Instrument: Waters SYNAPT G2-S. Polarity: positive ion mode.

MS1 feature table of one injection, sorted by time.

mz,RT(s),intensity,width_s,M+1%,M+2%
183.102,154,1.6e3,5,-,-
151.039,154,1.5e3,5,-,-
240.159,154,9.8e2,4,-,-
520.181,154,8.3e2,6,-,-
280.119,154,8.2e2,13,-,-
372.239,154,8.0e2,4,-,-
313.163,154,7.2e2,8,-,-
231.102,154,6.7e2,12,-,-
257.137,154,6.5e2,5,-,-
327.124,154,4.4e2,8,-,-
337.212,156,2.4e3,4,-,-
191.071,156,2.3e3,3,-,-
225.110,156,2.1e3,4,-,-
180.139,156,1.3e3,6,-,-
337.162,156,8.3e2,21,-,-
158.081,156,7.6e2,5,-,-
397.147,156,6.9e2,9,-,-
208.133,156,6.4e2,6,-,-
286.109,157,1.8e3,5,-,-
174.091,157,1.3e3,4,-,-
246.114,157,8.1e2,7,-,-
162.056,157,6.0e2,5,-,-
120.081,157,5.9e2,5,-,-
262.109,157,5.7e2,10,-,-
113.964,157,4.8e2,29,-,-
239.090,157,4.4e2,7,-,-
265.142,157,4.3e2,20,-,-
202.123,158,7.4e3,4,-,-
233.092,158,4.6e3,4,-,-
302.141,158,3.7e3,3,-,-
410.181,158,3.7e3,4,-,-
285.115,158,2.4e3,4,-,-
186.092,158,2.0e3,4,-,-
130.050,158,1.6e3,4,-,-
207.101,158,1.4e3,4,-,-
617.232,158,1.3e3,5,-,-
192.103,158,1.2e3,4,-,-
311.145,158,9.3e2,10,-,-
339.179,158,7.6e2,10,-,-
247.134,158,7.1e2,6,-,-
363.217,158,6.7e2,4,-,-
173.080,158,6.5e2,5,-,-
249.074,158,5.8e2,4,-,-
311.161,158,5.6e2,7,-,-
206.081,159,7.9e3,4,-,-
188.071,159,6.0e3,4,8,-
371.131,159,5.3e3,6,-,-
160.076,159,3.1e3,4,-,-
173.117,159,2.6e3,3,-,-
146.061,159,2.2e3,6,-,-
118.065,159,2.1e3,4,-,-
130.066,159,1.6e3,4,-,-
144.081,159,9.8e2,6,-,-
319.153,159,6.7e2,6,-,-
267.157,159,6.6e2,7,-,-
455.188,159,4.9e2,9,-,-
194.119,159,4.7e2,14,-,-
357.170,159,4.6e2,16,-,-
187.112,159,4.0e2,10,-,-
197.128,160,8.1e3,3,-,-
244.154,160,4.0e3,4,16,-
123.117,160,3.4e3,4,-,-
169.122,160,2.7e3,5,-,-
433.236,160,2.2e3,4,-,-
151.112,160,2.0e3,6,-,-
283.099,160,1.9e3,4,-,-
196.133,160,1.4e3,6,-,-
193.134,160,8.8e2,7,-,-
307.116,160,7.7e2,8,-,-
644.180,160,6.9e2,16,-,-
218.120,160,6.5e2,7,-,-
229.123,160,4.7e2,17,-,-
327.091,160,4.0e2,6,-,-
236.166,160,3.9e2,7,-,-
226.144,161,7.8e3,5,-,-
447.091,161,3.9e3,5,-,-
469.074,161,3.7e3,5,-,-
167.107,161,2.9e3,5,-,-
532.644,161,2.1e3,5,99,-
798.964,161,1.6e3,5,-,-
133.102,161,1.6e3,7,-,-
280.095,161,1.2e3,6,-,-
293.043,161,1.1e3,4,-,-
178.087,161,1.1e3,5,-,-
186.112,161,6.6e2,4,-,-
445.076,162,8.0e3,5,-,-
173.133,162,2.8e3,5,-,-
121.102,162,1.7e3,6,-,-
153.092,162,1.7e3,6,-,-
273.166,162,1.2e3,11,-,-
413.214,162,1.2e3,5,-,-
279.121,162,4.7e2,14,-,-
143.085,162,4.0e2,7,-,-
130.008,162,3.9e2,23,-,-
287.146,163,3.9e3,6,-,-
165.055,163,9.8e2,6,-,-
357.188,163,8.2e2,7,-,-
221.080,163,7.3e2,8,-,-
229.142,163,6.4e2,7,-,-
221.154,163,5.1e2,42,-,-
191.118,164,7.9e3,3,6,-
223.132,164,1.7e3,3,-,-
316.212,164,7.4e2,5,-,-
383.131,164,7.0e2,3,-,-
262.108,164,4.1e2,5,-,-
117.070,164,4.0e2,32,-,-
249.123,165,4.9e3,5,-,-
305.090,165,3.8e3,4,-,-
269.136,165,2.9e3,6,25,-
161.107,165,2.6e3,3,-,-
148.079,165,2.2e3,4,-,-
221.129,165,2.2e3,3,-,-
225.123,165,2.1e3,4,-,-
179.118,165,1.6e3,6,-,-
234.149,165,1.4e3,7,-,-
325.200,165,1.3e3,4,-,-
311.097,165,9.4e2,8,-,-
180.102,165,6.6e2,5,-,-
292.121,165,6.2e2,7,-,-
251.140,165,5.4e2,7,-,-
442.204,165,4.9e2,8,-,-
279.159,165,3.9e2,16,-,-
208.097,166,8.9e3,4,-,-
246.044,166,4.8e3,4,-,-
385.146,166,2.4e3,3,-,-
186.091,166,2.3e3,4,-,-
190.087,166,1.2e3,8,-,-
117.996,166,1.0e3,3,-,-
293.137,166,8.9e2,25,-,-
176.071,166,4.9e2,9,-,-
101.042,166,4.1e2,4,-,-
649.138,166,3.9e2,14,-,-
268.140,168,3.2e3,5,-,-
107.049,168,3.1e3,4,-,-
174.058,168,2.3e3,5,-,-
387.163,168,1.7e3,5,-,-
120.996,168,1.5e3,5,-,-
517.143,168,1.4e3,6,-,-
463.085,168,1.3e3,4,-,-
169.122,168,1.0e3,4,-,-
331.173,168,8.8e2,6,-,-
173.097,168,8.2e2,11,-,-
372.237,168,6.8e2,4,-,-
193.086,168,5.9e2,10,-,-
333.148,168,5.1e2,6,-,-
235.170,168,3.9e2,9,-,-
501.173,169,5.0e3,4,25,-
285.148,169,3.0e3,4,-,-
287.091,169,1.8e3,8,-,-
147.081,169,1.6e3,4,-,-
159.081,169,1.5e3,4,-,-
321.167,169,9.1e2,15,-,-
203.107,169,4.8e2,20,-,-
355.135,169,4.1e2,13,-,-
170.118,170,7.0e3,3,-,-
175.148,170,6.5e3,4,-,-
423.162,170,2.3e3,4,-,-
189.128,170,1.9e3,4,-,-
285.075,170,1.8e3,5,-,-
210.110,170,1.3e3,3,-,-
119.086,170,1.3e3,6,-,-
295.152,170,1.3e3,6,-,-
409.184,170,1.2e3,3,-,-
457.203,171,2.5e3,4,-,-
371.167,171,2.2e3,6,-,-
237.149,171,1.9e3,7,-,-
267.157,171,1.5e3,8,-,-
239.127,171,1.4e3,7,-,-
255.158,171,1.4e3,4,-,-
191.107,171,1.4e3,5,-,-
306.130,171,1.0e3,4,-,-
177.128,171,6.7e2,4,-,-
307.152,171,5.2e2,6,-,-
133.101,172,1.7e3,7,-,-
151.112,172,1.5e3,5,-,-
295.187,172,1.1e3,4,-,-
193.122,172,1.0e3,6,-,-
236.091,172,6.6e2,7,-,-
265.155,172,6.0e2,7,-,-
341.192,172,5.2e2,14,-,-
287.056,172,4.8e2,6,-,-
349.137,173,8.5e3,4,-,-
275.092,173,6.6e3,5,18,-
491.118,173,6.3e3,4,-,-
331.127,173,3.9e3,5,-,-
235.107,173,3.9e3,3,-,-
233.128,173,3.4e3,3,-,-
268.155,173,2.6e3,4,-,-
250.144,173,2.4e3,6,-,-
315.087,173,2.4e3,3,-,-
121.065,173,2.0e3,4,-,-
134.097,173,1.9e3,4,-,-
267.134,173,1.8e3,4,-,-
257.081,173,1.7e3,3,-,-
290.136,173,1.6e3,3,-,-
191.118,173,1.6e3,4,-,-
181.050,173,1.3e3,5,-,-
175.112,173,1.2e3,5,-,-
197.118,173,1.1e3,6,-,-
249.149,173,1.1e3,6,-,-
192.102,173,1.0e3,3,-,-
451.121,173,1.0e3,5,-,-
473.204,173,7.0e2,4,-,-
209.079,173,6.8e2,6,-,-
291.137,173,5.9e2,13,-,-
239.124,173,5.3e2,11,-,-
163.041,173,4.6e2,6,-,-
249.112,173,4.5e2,19,-,-
148.112,173,4.4e2,6,-,-
149.060,174,4.8e3,4,-,-
473.106,174,2.3e3,8,-,-
371.205,174,1.5e3,9,-,-
242.139,174,1.4e3,7,-,-
413.176,174,7.6e2,5,-,-
223.095,174,7.2e2,12,-,-
277.143,174,5.9e2,12,-,-
316.212,174,4.5e2,9,-,-
233.081,174,4.4e2,5,-,-
325.161,174,3.9e2,8,-,-
196.134,174,3.8e2,7,-,-
121.101,175,8.3e3,5,11,-
213.185,175,7.3e3,6,-,-
195.174,175,7.2e3,5,13,-
427.169,175,6.3e3,5,16,-
387.162,175,6.2e3,5,19,-
389.217,175,4.2e3,5,23,-
447.092,175,3.7e3,4,19,-
107.086,175,3.6e3,5,-,-
240.160,175,2.4e3,3,19,-
235.167,175,2.3e3,4,18,-
214.085,175,2.2e3,6,-,-
135.117,175,2.2e3,6,-,-
203.128,175,2.1e3,8,-,-
442.128,175,2.1e3,4,-,-
185.117,175,1.6e3,8,-,-
469.074,175,1.5e3,4,-,-
285.131,175,1.4e3,5,-,-
149.132,175,1.2e3,6,-,-
443.133,175,1.1e3,6,-,-
227.128,175,1.1e3,6,-,-
109.101,175,9.5e2,6,-,-
157.122,175,9.1e2,9,-,-
433.180,175,8.3e2,6,-,-
487.195,175,6.6e2,5,-,-
266.096,175,5.3e2,4,-,-
339.141,175,5.2e2,8,-,-
281.136,175,4.6e2,12,-,-
170.060,176,5.5e3,4,13,-
253.142,176,2.1e3,4,-,-
403.135,176,1.1e3,4,-,-
224.128,176,6.3e2,10,-,-
116.976,176,5.3e2,29,-,-
320.152,176,5.1e2,8,-,-
360.145,176,4.2e2,6,-,-
471.089,177,6.0e3,5,-,-
226.144,177,3.9e3,5,11,-
449.107,177,3.3e3,3,-,-
151.039,177,4.8e2,9,-,-
346.222,178,3.4e3,5,-,-
207.100,178,1.5e3,6,-,-
413.996,178,6.1e2,8,-,-
343.039,178,6.0e2,7,-,-
293.021,178,5.2e2,11,-,-
199.076,178,5.2e2,16,-,-
345.152,178,4.8e2,5,-,-
335.022,180,8.9e3,9,18,-
130.050,180,5.1e3,4,-,-
308.153,180,3.8e3,5,-,-
277.047,180,3.6e3,13,18,-
167.107,180,3.2e3,8,15,-
140.107,180,2.5e3,6,-,-
330.135,180,2.3e3,5,-,-
151.075,180,2.1e3,5,-,-
109.065,180,1.6e3,6,-,-
251.139,180,9.2e2,4,-,-
195.139,180,5.9e2,11,-,-
339.018,180,5.3e2,11,-,-
221.116,180,5.3e2,6,-,-
203.107,180,4.9e2,7,-,-
263.126,180,4.3e2,8,-,-
130.066,181,5.9e3,5,-,-
125.097,181,3.9e3,6,-,-
247.108,181,3.4e3,5,-,-
218.139,181,2.6e3,3,-,-
149.096,181,2.4e3,5,-,-
191.144,181,1.8e3,4,-,-
241.143,181,1.5e3,4,-,-
269.172,181,1.5e3,10,27,-
248.131,181,1.2e3,5,-,-
163.112,181,1.1e3,9,-,-
111.081,181,1.0e3,5,-,-
191.107,181,9.8e2,5,-,-
137.096,181,8.4e2,5,-,-
401.142,181,7.3e2,6,-,-
232.097,181,6.5e2,8,-,-
265.106,181,4.8e2,7,-,-
182.118,181,4.8e2,7,-,-
264.121,182,6.9e3,4,-,-
447.091,182,4.9e3,4,16,-
612.227,182,2.3e3,4,-,-
139.112,182,1.8e3,4,-,-
369.151,182,7.7e2,7,-,-
330.227,182,5.8e2,8,-,-
231.137,182,5.5e2,16,-,-
173.059,182,5.3e2,5,-,-
297.167,182,4.8e2,14,-,-
209.154,183,8.6e2,6,-,-
227.071,183,7.8e2,13,-,-
385.184,183,4.4e2,6,-,-
123.044,184,5.9e3,4,-,-
308.104,184,3.5e3,3,-,-
107.050,184,2.8e3,4,-,-
479.166,184,2.4e3,4,-,-
133.065,184,2.4e3,4,-,-
365.102,184,2.0e3,5,-,-
285.112,184,1.9e3,4,-,-
237.149,184,1.5e3,9,-,-
457.088,185,6.3e3,4,-,-
419.133,185,6.3e3,4,26,-
662.153,185,2.8e3,6,-,-
245.155,185,6.2e2,9,-,-
211.169,185,5.5e2,5,-,-
464.067,186,4.9e3,4,-,-
465.073,186,4.7e3,4,-,-
212.090,186,2.9e3,4,-,-
149.060,186,2.6e3,10,-,-
347.133,186,1.9e3,4,-,-
244.028,186,1.9e3,6,-,-
783.115,186,1.9e3,4,-,-
319.061,186,1.5e3,4,-,-
692.120,186,1.1e3,4,-,-
433.127,186,1.1e3,4,-,-
193.159,186,9.3e2,5,-,-
175.148,186,9.3e2,6,-,-
407.086,186,6.9e2,19,-,-
246.044,186,6.8e2,4,-,-
290.071,186,5.8e2,6,-,-
187.008,186,4.3e2,4,-,-
276.044,186,4.0e2,4,-,-
215.003,186,4.0e2,4,-,-
379.099,187,2.8e3,4,-,-
181.086,187,2.5e3,4,-,-
313.162,187,2.3e3,3,-,-
413.214,187,1.8e3,5,19,-
471.088,187,1.3e3,5,-,-
304.061,187,1.1e3,5,-,-
232.055,187,7.5e2,5,-,-
250.045,187,7.2e2,5,-,-
371.166,187,6.6e2,4,-,-
113.987,187,6.3e2,7,-,-
455.189,187,4.0e2,12,-,-
233.153,187,3.9e2,18,-,-
498.086,187,3.9e2,4,-,-
273.076,188,7.2e3,4,16,-
207.101,188,7.8e2,6,-,-
346.167,188,6.7e2,4,-,-
302.197,188,6.7e2,5,-,-
237.123,189,5.8e3,4,-,-
285.076,189,4.9e3,15,19,-
279.134,189,3.4e3,4,-,-
303.152,189,2.3e3,4,-,-
150.092,189,1.0e3,3,-,-
304.156,189,1.0e3,6,-,-
337.037,189,8.7e2,12,-,-
276.125,189,8.1e2,4,-,-
307.058,189,7.4e2,5,-,-
407.169,189,6.8e2,8,-,-
204.102,190,1.6e3,4,-,-
225.148,190,1.1e3,4,-,-
311.143,190,1.0e3,4,-,-
350.163,190,8.1e2,4,-,-
372.144,190,6.8e2,5,-,-
443.092,190,5.3e2,4,-,-
277.142,190,5.0e2,10,-,-
133.065,191,8.5e3,4,-,-
255.101,191,6.1e3,4,19,-
147.044,191,5.8e3,4,-,-
859.240,191,5.5e3,6,-,-
339.122,191,5.4e3,4,25,-
226.144,191,4.6e3,7,-,-
285.112,191,4.4e3,4,24,-
401.123,191,3.8e3,4,24,-
347.091,191,3.5e3,4,-,-
263.055,191,2.6e3,4,-,-
165.055,191,2.3e3,4,-,-
189.054,191,1.9e3,5,-,-
219.065,191,1.8e3,4,-,-
337.107,191,1.7e3,4,-,-
151.112,191,1.2e3,5,-,-
517.112,191,1.2e3,5,-,-
503.122,191,1.1e3,5,-,-
463.096,191,7.3e2,7,-,-
253.145,191,7.0e2,10,-,-
265.084,191,6.2e2,4,-,-
159.029,191,6.2e2,5,-,-
319.096,191,4.2e2,4,-,-
259.096,192,2.3e3,7,-,-
269.136,192,2.1e3,4,-,-
473.053,192,1.4e3,5,-,-
137.060,192,9.9e2,7,-,-
